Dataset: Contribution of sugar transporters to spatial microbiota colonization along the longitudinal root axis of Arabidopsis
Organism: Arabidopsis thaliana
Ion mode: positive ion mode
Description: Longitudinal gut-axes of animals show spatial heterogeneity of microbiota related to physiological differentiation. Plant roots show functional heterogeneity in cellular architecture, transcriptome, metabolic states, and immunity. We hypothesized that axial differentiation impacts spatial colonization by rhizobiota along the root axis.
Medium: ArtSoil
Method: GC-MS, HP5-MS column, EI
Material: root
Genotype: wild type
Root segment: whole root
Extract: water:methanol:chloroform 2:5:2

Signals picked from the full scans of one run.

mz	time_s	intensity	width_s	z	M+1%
149.053	807	1.4e5	2	-	-
148.067	807	1.2e5	2	-	-
133.047	807	6.7e4	2	-	-
131.036	807	5.8e4	2	-	-
217.077	807	2.9e6	1	-	-
218.084	807	5.9e5	1	-	-
450.214	807	4.2e5	1	1	39
219.077	807	2.7e5	1	-	-
232.097	807	2.6e5	1	1	26
305.144	807	2.0e5	1	1	28
191.093	807	1.5e5	1	1	16
257.105	807	1.1e5	1	1	26
133.015	807	8.9e4	2	1	13
169.068	807	5.8e4	1	1	17
129.071	807	4.7e4	1	-	-
129.038	807	4.5e4	1	-	-
143.053	807	4.3e4	1	-	-
292.136	810	5.6e4	2	1	28
295.084	813	1.3e5	1	1	24
204.101	825	6.5e4	2	1	18
429.092	826	4.6e4	2	1	43
204.101	831	8.0e4	2	1	20
191.093	831	4.9e4	2	1	18
73.048	833	5.8e5	2	1	8
305.143	833	6.4e4	2	1	29
217.079	833	5.2e4	4	1	20
129.074	833	4.1e4	2	-	-
273.101	833	1.0e6	2	1	24
147.067	833	5.5e5	2	1	15
347.120	833	3.1e5	2	1	30
375.115	833	2.8e5	2	1	30
363.151	833	2.1e5	2	1	31
465.166	833	1.5e5	2	1	39
211.044	833	1.4e5	2	1	15
183.049	833	1.4e5	2	1	14
257.069	833	1.2e5	2	1	20
149.053	833	1.0e5	2	-	-
221.086	833	6.1e4	2	1	24
133.015	833	4.0e4	2	-	-
117.038	838	4.2e4	2	1	10
